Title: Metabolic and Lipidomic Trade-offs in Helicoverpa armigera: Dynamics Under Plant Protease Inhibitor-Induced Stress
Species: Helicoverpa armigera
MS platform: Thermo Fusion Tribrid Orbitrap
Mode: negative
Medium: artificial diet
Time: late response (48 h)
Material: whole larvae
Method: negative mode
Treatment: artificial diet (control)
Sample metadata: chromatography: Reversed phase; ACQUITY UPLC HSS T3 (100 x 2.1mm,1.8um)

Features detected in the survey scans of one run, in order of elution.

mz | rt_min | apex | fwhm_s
609.393 | 8.30 | 9.7e3 | 14
611.490 | 8.30 | 9.4e3 | 36
713.521 | 8.33 | 8.2e4 | 20
737.521 | 8.33 | 5.5e4 | 32
653.391 | 8.33 | 4.2e4 | 12
619.422 | 8.33 | 1.5e4 | 14
527.872 | 8.33 | 1.1e4 | 28
918.807 | 8.33 | 9.7e3 | 23
514.893 | 8.36 | 6.9e4 | 109
703.527 | 8.36 | 6.5e4 | 16
782.832 | 8.36 | 3.3e4 | 21
850.819 | 8.36 | 1.7e4 | 16
772.803 | 8.36 | 1.3e4 | 21
928.834 | 8.36 | 1.2e4 | 14
854.831 | 8.36 | 1.1e4 | 23
708.827 | 8.36 | 1.0e4 | 27
582.881 | 8.39 | 5.8e4 | 107
792.860 | 8.39 | 4.3e4 | 20
860.848 | 8.39 | 2.3e4 | 20
572.852 | 8.39 | 1.9e4 | 28
781.509 | 8.39 | 1.3e4 | 16
395.278 | 8.39 | 1.2e4 | 18
298.887 | 8.39 | 1.1e4 | 100
393.894 | 8.39 | 1.0e4 | 98
771.515 | 8.39 | 9.5e3 | 14
945.488 | 8.42 | 9.6e4 | 86
401.925 | 8.42 | 2.4e4 | 109
911.568 | 8.42 | 1.1e4 | 11
1071.434 | 8.42 | 9.4e3 | 41
328.294 | 8.45 | 3.0e4 | 25
1014.479 | 8.45 | 2.9e4 | 67
735.506 | 8.45 | 1.2e4 | 20
603.405 | 8.45 | 1.1e4 | 23
294.953 | 8.45 | 9.7e3 | 95
399.184 | 8.48 | 7.1e4 | 16
666.453 | 8.48 | 6.1e4 | 9
310.931 | 8.48 | 4.3e4 | 109
627.440 | 8.48 | 3.8e4 | 9
361.163 | 8.48 | 3.3e4 | 11
308.916 | 8.48 | 3.0e4 | 109
473.283 | 8.48 | 3.0e4 | 20
428.187 | 8.48 | 2.9e4 | 11
236.105 | 8.48 | 2.7e4 | 21
659.451 | 8.48 | 2.6e4 | 50
1082.466 | 8.48 | 1.9e4 | 55
553.448 | 8.48 | 1.8e4 | 14
379.269 | 8.48 | 1.6e4 | 37
409.193 | 8.48 | 1.6e4 | 14
539.432 | 8.48 | 1.4e4 | 55
282.856 | 8.48 | 1.3e4 | 77
458.888 | 8.48 | 1.2e4 | 50
462.879 | 8.48 | 9.7e3 | 62
387.114 | 8.50 | 7.6e4 | 21
629.456 | 8.50 | 5.3e4 | 9
603.440 | 8.50 | 4.7e4 | 9
461.144 | 8.50 | 4.3e4 | 11
630.459 | 8.50 | 3.8e4 | 7
807.525 | 8.50 | 3.6e4 | 16
381.195 | 8.50 | 2.9e4 | 13
458.145 | 8.50 | 2.9e4 | 13
459.143 | 8.50 | 2.9e4 | 9
460.145 | 8.50 | 2.4e4 | 9
1149.450 | 8.50 | 2.4e4 | 57
470.198 | 8.50 | 2.2e4 | 14
329.270 | 8.50 | 2.1e4 | 16
486.818 | 8.50 | 2.0e4 | 45
650.458 | 8.50 | 1.9e4 | 7
329.152 | 8.50 | 1.7e4 | 11
727.438 | 8.50 | 1.6e4 | 57
402.163 | 8.50 | 1.5e4 | 9
656.475 | 8.50 | 1.5e4 | 7
583.458 | 8.50 | 1.5e4 | 21
875.511 | 8.50 | 1.5e4 | 32
457.144 | 8.50 | 1.4e4 | 9
775.514 | 8.50 | 1.4e4 | 7
463.146 | 8.50 | 1.4e4 | 11
257.052 | 8.50 | 1.2e4 | 38
567.535 | 8.50 | 1.1e4 | 9
622.793 | 8.50 | 1.1e4 | 102
402.314 | 8.50 | 1.1e4 | 11
328.168 | 8.50 | 1.0e4 | 30
310.174 | 8.50 | 1.0e4 | 63
378.918 | 8.53 | 7.7e4 | 107
685.482 | 8.53 | 5.1e4 | 20
421.309 | 8.53 | 2.5e4 | 9
350.843 | 8.53 | 2.4e4 | 57
455.146 | 8.53 | 2.3e4 | 11
332.922 | 8.53 | 2.0e4 | 43
418.830 | 8.53 | 2.0e4 | 79
947.500 | 8.53 | 1.9e4 | 61
554.805 | 8.53 | 1.8e4 | 45
328.861 | 8.53 | 1.4e4 | 59
322.904 | 8.53 | 1.3e4 | 25
487.227 | 8.53 | 1.1e4 | 25
390.892 | 8.53 | 1.0e4 | 62
351.252 | 8.53 | 9.8e3 | 16
446.906 | 8.56 | 6.8e4 | 111
1013.475 | 8.56 | 5.4e4 | 74
265.148 | 8.56 | 3.8e4 | 16
926.525 | 8.56 | 3.2e4 | 57
564.404 | 8.56 | 2.2e4 | 14
311.169 | 8.56 | 1.9e4 | 23
322.914 | 8.56 | 1.5e4 | 25
1015.486 | 8.56 | 1.4e4 | 41
396.891 | 8.56 | 1.0e4 | 100
943.499 | 8.56 | 1.0e4 | 20
667.480 | 8.56 | 9.7e3 | 13
691.189 | 8.56 | 9.6e3 | 25
776.545 | 8.56 | 9.6e3 | 18
447.348 | 8.59 | 6.8e4 | 13
468.897 | 8.59 | 5.3e4 | 99
536.884 | 8.59 | 4.9e4 | 104
309.280 | 8.59 | 4.2e4 | 11
1081.462 | 8.59 | 3.5e4 | 64
400.909 | 8.59 | 3.4e4 | 95
609.474 | 8.59 | 2.4e4 | 27
409.205 | 8.59 | 2.4e4 | 11
506.243 | 8.59 | 2.1e4 | 14
1199.871 | 8.59 | 2.1e4 | 7
864.598 | 8.59 | 1.3e4 | 18
555.214 | 8.59 | 1.2e4 | 18
772.515 | 8.59 | 1.1e4 | 43
696.514 | 8.62 | 6.4e4 | 21
1000.616 | 8.62 | 4.3e4 | 11
1097.580 | 8.62 | 3.0e4 | 13
773.531 | 8.62 | 2.6e4 | 18
325.184 | 8.62 | 2.2e4 | 21
1039.629 | 8.62 | 2.2e4 | 9
1055.614 | 8.62 | 2.0e4 | 11
983.587 | 8.62 | 1.9e4 | 9
841.518 | 8.62 | 1.9e4 | 14
763.499 | 8.62 | 1.7e4 | 21
879.504 | 8.62 | 1.6e4 | 13
683.466 | 8.62 | 1.1e4 | 29
728.488 | 8.62 | 1.0e4 | 16
860.566 | 8.62 | 9.6e3 | 20
633.485 | 8.65 | 1.4e4 | 21
458.879 | 8.65 | 1.1e4 | 32
1019.564 | 8.65 | 1.1e4 | 9
565.448 | 8.68 | 7.0e4 | 45
1076.585 | 8.68 | 1.8e4 | 20
687.478 | 8.68 | 1.7e4 | 20
789.514 | 8.68 | 1.5e4 | 21
603.452 | 8.68 | 1.4e4 | 14
427.215 | 8.68 | 1.2e4 | 13
1043.512 | 8.68 | 1.0e4 | 11
443.229 | 8.68 | 1.0e4 | 9
359.153 | 8.68 | 9.6e3 | 13
855.503 | 8.71 | 2.3e4 | 13
754.503 | 8.71 | 2.2e4 | 20
712.501 | 8.71 | 1.7e4 | 20
548.432 | 8.74 | 2.1e4 | 11
659.501 | 8.74 | 1.7e4 | 16
439.322 | 8.74 | 1.1e4 | 14
910.543 | 8.74 | 1.0e4 | 18
707.559 | 8.74 | 1.0e4 | 13
912.559 | 8.74 | 9.6e3 | 21
844.572 | 8.77 | 5.0e4 | 23
691.504 | 8.77 | 4.4e4 | 13
589.901 | 8.77 | 3.6e4 | 100
1075.582 | 8.77 | 2.4e4 | 20
436.877 | 8.77 | 1.6e4 | 104
819.559 | 8.77 | 1.2e4 | 34
816.540 | 8.77 | 1.1e4 | 21
487.379 | 8.77 | 1.1e4 | 23
597.392 | 8.77 | 1.0e4 | 14
790.518 | 8.77 | 9.5e3 | 14
842.556 | 8.80 | 5.1e4 | 27
623.417 | 8.80 | 4.2e4 | 14
581.352 | 8.80 | 3.9e4 | 21
604.872 | 8.80 | 3.8e4 | 104
715.537 | 8.80 | 3.6e4 | 18
607.422 | 8.80 | 2.6e4 | 16
555.362 | 8.80 | 1.8e4 | 16
691.311 | 8.80 | 1.3e4 | 16
613.388 | 8.80 | 1.3e4 | 11
507.876 | 8.80 | 1.3e4 | 106
804.483 | 8.80 | 1.2e4 | 21
555.316 | 8.80 | 1.1e4 | 14
809.488 | 8.80 | 1.1e4 | 9
747.516 | 8.80 | 1.1e4 | 34
587.432 | 8.80 | 9.6e3 | 30
623.324 | 8.83 | 3.5e4 | 14
619.422 | 8.83 | 3.5e4 | 18
672.859 | 8.83 | 2.9e4 | 79
718.856 | 8.83 | 2.3e4 | 74
713.293 | 8.83 | 1.4e4 | 13
555.311 | 8.86 | 1.6e4 | 16
522.915 | 8.86 | 1.6e4 | 102
658.890 | 8.86 | 9.6e3 | 76
639.412 | 8.89 | 5.4e4 | 16
707.399 | 8.89 | 1.4e4 | 13
870.529 | 8.89 | 1.2e4 | 11
539.341 | 8.89 | 1.1e4 | 18
593.407 | 8.92 | 4.4e4 | 16
651.500 | 8.92 | 1.7e4 | 13
609.390 | 8.92 | 1.4e4 | 38
986.439 | 8.92 | 1.1e4 | 13
741.553 | 8.95 | 7.4e4 | 23
569.479 | 8.95 | 4.9e4 | 38
629.383 | 8.95 | 2.0e4 | 16
850.464 | 8.95 | 1.9e4 | 14
753.504 | 8.95 | 1.6e4 | 12
821.491 | 8.95 | 1.3e4 | 11
918.452 | 8.95 | 1.2e4 | 13
527.871 | 8.95 | 1.1e4 | 66
762.535 | 8.95 | 1.1e4 | 12
625.422 | 8.95 | 1.0e4 | 43
889.479 | 8.95 | 9.7e3 | 9
767.487 | 8.98 | 4.7e4 | 12
839.413 | 8.98 | 2.0e4 | 52
640.840 | 8.98 | 1.6e4 | 65
706.812 | 8.98 | 1.5e4 | 63
725.876 | 8.98 | 1.5e4 | 72
809.540 | 8.98 | 1.3e4 | 20
341.306 | 9.01 | 3.4e4 | 21
568.840 | 9.01 | 3.2e4 | 68
738.508 | 9.01 | 2.7e4 | 21
776.545 | 9.01 | 2.1e4 | 16
504.864 | 9.01 | 1.9e4 | 102
923.388 | 9.01 | 1.1e4 | 38
645.462 | 9.01 | 9.6e3 | 9
733.514 | 9.04 | 5.4e4 | 12
865.429 | 9.04 | 5.1e4 | 43
650.869 | 9.04 | 3.5e4 | 104
758.477 | 9.04 | 3.1e4 | 14
651.437 | 9.04 | 2.0e4 | 36
1069.391 | 9.04 | 1.9e4 | 43
934.420 | 9.04 | 1.8e4 | 39
704.442 | 9.04 | 1.8e4 | 32
505.332 | 9.04 | 1.6e4 | 11
991.375 | 9.04 | 1.4e4 | 25
631.452 | 9.04 | 1.1e4 | 43
805.488 | 9.04 | 9.7e3 | 13
864.598 | 9.07 | 3.0e4 | 13
975.388 | 9.07 | 1.8e4 | 20
1137.378 | 9.07 | 1.7e4 | 43
662.830 | 9.07 | 1.6e4 | 67
498.915 | 9.07 | 1.2e4 | 108
496.949 | 9.07 | 1.2e4 | 100
730.817 | 9.07 | 1.1e4 | 63
796.514 | 9.07 | 9.8e3 | 11
500.853 | 9.10 | 3.3e4 | 102
1001.403 | 9.10 | 2.6e4 | 39
594.843 | 9.10 | 2.0e4 | 68
489.416 | 9.10 | 1.9e4 | 16
719.425 | 9.10 | 1.8e4 | 30
355.322 | 9.10 | 1.7e4 | 11
520.378 | 9.10 | 1.4e4 | 11
854.831 | 9.10 | 1.3e4 | 48
599.493 | 9.10 | 1.0e4 | 11
318.952 | 9.10 | 9.6e3 | 95
703.438 | 9.13 | 4.9e4 | 30
771.426 | 9.13 | 3.2e4 | 25
846.530 | 9.13 | 2.2e4 | 14
773.408 | 9.13 | 1.6e4 | 13
786.844 | 9.13 | 1.5e4 | 65
265.951 | 9.13 | 1.2e4 | 102
428.961 | 9.13 | 1.2e4 | 104
609.485 | 9.13 | 1.1e4 | 13
708.827 | 9.13 | 1.1e4 | 65
324.237 | 9.13 | 1.0e4 | 11
635.451 | 9.16 | 8.3e4 | 32
705.420 | 9.16 | 6.5e4 | 14
654.423 | 9.16 | 6.1e4 | 13
580.866 | 9.16 | 4.2e4 | 74
432.361 | 9.16 | 2.6e4 | 13
609.522 | 9.16 | 1.8e4 | 13
907.400 | 9.16 | 1.7e4 | 30
495.406 | 9.16 | 1.5e4 | 23
589.411 | 9.16 | 1.3e4 | 13
593.451 | 9.16 | 1.0e4 | 29
729.454 | 9.19 | 9.7e4 | 45
797.441 | 9.19 | 6.4e4 | 43
521.421 | 9.19 | 5.0e4 | 23
933.416 | 9.19 | 3.6e4 | 41
635.501 | 9.19 | 3.6e4 | 20
791.530 | 9.19 | 3.0e4 | 14
855.401 | 9.19 | 1.7e4 | 29
787.413 | 9.19 | 1.5e4 | 43
802.465 | 9.19 | 1.5e4 | 13
751.407 | 9.19 | 1.3e4 | 25
1002.407 | 9.19 | 1.2e4 | 43
366.875 | 9.19 | 1.2e4 | 97
870.452 | 9.19 | 1.2e4 | 13
927.504 | 9.19 | 1.1e4 | 11
938.439 | 9.19 | 1.0e4 | 11
617.421 | 9.22 | 6.4e4 | 14
607.392 | 9.22 | 3.9e4 | 13
589.297 | 9.22 | 3.8e4 | 18
855.503 | 9.22 | 3.2e4 | 23
410.315 | 9.22 | 1.9e4 | 27
877.546 | 9.22 | 1.8e4 | 18
731.398 | 9.22 | 1.8e4 | 11
634.411 | 9.22 | 1.1e4 | 9
792.860 | 9.25 | 5.2e4 | 68
540.419 | 9.25 | 4.6e4 | 13
636.828 | 9.25 | 3.0e4 | 63
537.900 | 9.25 | 2.7e4 | 70
664.425 | 9.25 | 2.3e4 | 14
657.889 | 9.25 | 2.1e4 | 79
638.825 | 9.25 | 1.8e4 | 65
434.862 | 9.25 | 1.7e4 | 72
590.903 | 9.25 | 1.5e4 | 100
523.089 | 9.25 | 1.5e4 | 99
647.501 | 9.25 | 1.4e4 | 16
673.876 | 9.25 | 1.4e4 | 65
632.355 | 9.25 | 1.2e4 | 11
553.448 | 9.25 | 1.1e4 | 13
852.817 | 9.25 | 1.0e4 | 61
646.857 | 9.28 | 9.1e4 | 70
822.530 | 9.28 | 8.4e4 | 14
746.498 | 9.28 | 5.7e4 | 16
569.352 | 9.28 | 4.5e4 | 16
567.438 | 9.28 | 2.0e4 | 14
502.850 | 9.28 | 2.0e4 | 70
240.929 | 9.28 | 1.7e4 | 106
927.536 | 9.28 | 1.5e4 | 34
648.853 | 9.31 | 2.7e4 | 74
364.878 | 9.31 | 1.7e4 | 108
579.872 | 9.31 | 1.6e4 | 70
785.488 | 9.31 | 1.6e4 | 14
562.447 | 9.31 | 1.6e4 | 13
890.517 | 9.31 | 1.5e4 | 14
517.266 | 9.31 | 1.4e4 | 14
808.834 | 9.31 | 1.1e4 | 68
799.558 | 9.31 | 9.8e3 | 21
409.311 | 9.34 | 6.9e4 | 32
881.519 | 9.34 | 6.6e4 | 16
756.519 | 9.34 | 5.7e4 | 21
238.932 | 9.34 | 4.7e4 | 106
661.482 | 9.34 | 4.4e4 | 16
846.587 | 9.34 | 3.0e4 | 30
730.504 | 9.34 | 2.4e4 | 20
899.490 | 9.34 | 2.1e4 | 16
333.938 | 9.34 | 2.0e4 | 77
570.837 | 9.34 | 1.9e4 | 70
928.835 | 9.34 | 1.8e4 | 58
740.847 | 9.34 | 1.8e4 | 68
291.197 | 9.34 | 1.3e4 | 21
967.478 | 9.34 | 1.2e4 | 11
840.790 | 9.34 | 1.2e4 | 56
915.426 | 9.34 | 1.1e4 | 7
360.974 | 9.34 | 1.0e4 | 102
949.505 | 9.34 | 1.0e4 | 14
883.452 | 9.34 | 1.0e4 | 11
1017.493 | 9.34 | 9.5e3 | 11
714.844 | 9.37 | 6.1e4 | 70
704.815 | 9.37 | 2.5e4 | 65
579.463 | 9.37 | 1.8e4 | 25
524.431 | 9.37 | 1.6e4 | 13
784.828 | 9.37 | 1.5e4 | 63
443.897 | 9.37 | 1.4e4 | 100
918.806 | 9.37 | 1.3e4 | 52
617.466 | 9.37 | 1.3e4 | 14
459.884 | 9.37 | 1.2e4 | 68
765.442 | 9.37 | 1.2e4 | 11
435.894 | 9.37 | 9.9e3 | 106
306.919 | 9.40 | 9.2e4 | 108
782.832 | 9.40 | 4.2e4 | 67
376.904 | 9.40 | 3.9e4 | 106
811.504 | 9.40 | 3.2e4 | 21
432.865 | 9.40 | 3.1e4 | 65
850.819 | 9.40 | 2.7e4 | 59
783.473 | 9.40 | 2.3e4 | 14
605.888 | 9.40 | 2.2e4 | 67
772.802 | 9.40 | 1.8e4 | 59
564.435 | 9.40 | 1.5e4 | 25
511.885 | 9.40 | 1.4e4 | 102
435.361 | 9.40 | 1.4e4 | 23
980.546 | 9.40 | 1.3e4 | 18
647.860 | 9.40 | 1.1e4 | 70
595.859 | 9.40 | 1.0e4 | 59
793.864 | 9.40 | 9.5e3 | 66
844.571 | 9.43 | 9.1e4 | 20
701.500 | 9.43 | 8.4e4 | 13
687.498 | 9.43 | 7.5e4 | 16
659.466 | 9.43 | 4.4e4 | 13
705.520 | 9.43 | 3.5e4 | 14
707.466 | 9.43 | 3.2e4 | 16
860.848 | 9.43 | 3.1e4 | 61
469.913 | 9.43 | 3.0e4 | 70
765.514 | 9.43 | 1.9e4 | 36
526.856 | 9.43 | 1.6e4 | 100
296.890 | 9.43 | 1.6e4 | 100
1061.481 | 9.43 | 1.3e4 | 20
774.799 | 9.43 | 1.2e4 | 58
769.487 | 9.43 | 1.0e4 | 9
818.556 | 9.46 | 5.0e4 | 20
444.891 | 9.46 | 4.6e4 | 106
473.364 | 9.46 | 4.3e4 | 11
549.220 | 9.46 | 3.3e4 | 14
681.422 | 9.46 | 2.8e4 | 13
669.547 | 9.46 | 2.2e4 | 13
779.432 | 9.46 | 2.2e4 | 29
617.441 | 9.46 | 2.0e4 | 42
677.499 | 9.46 | 1.9e4 | 11
912.559 | 9.46 | 1.9e4 | 18
647.477 | 9.46 | 1.7e4 | 11
411.384 | 9.46 | 1.4e4 | 14
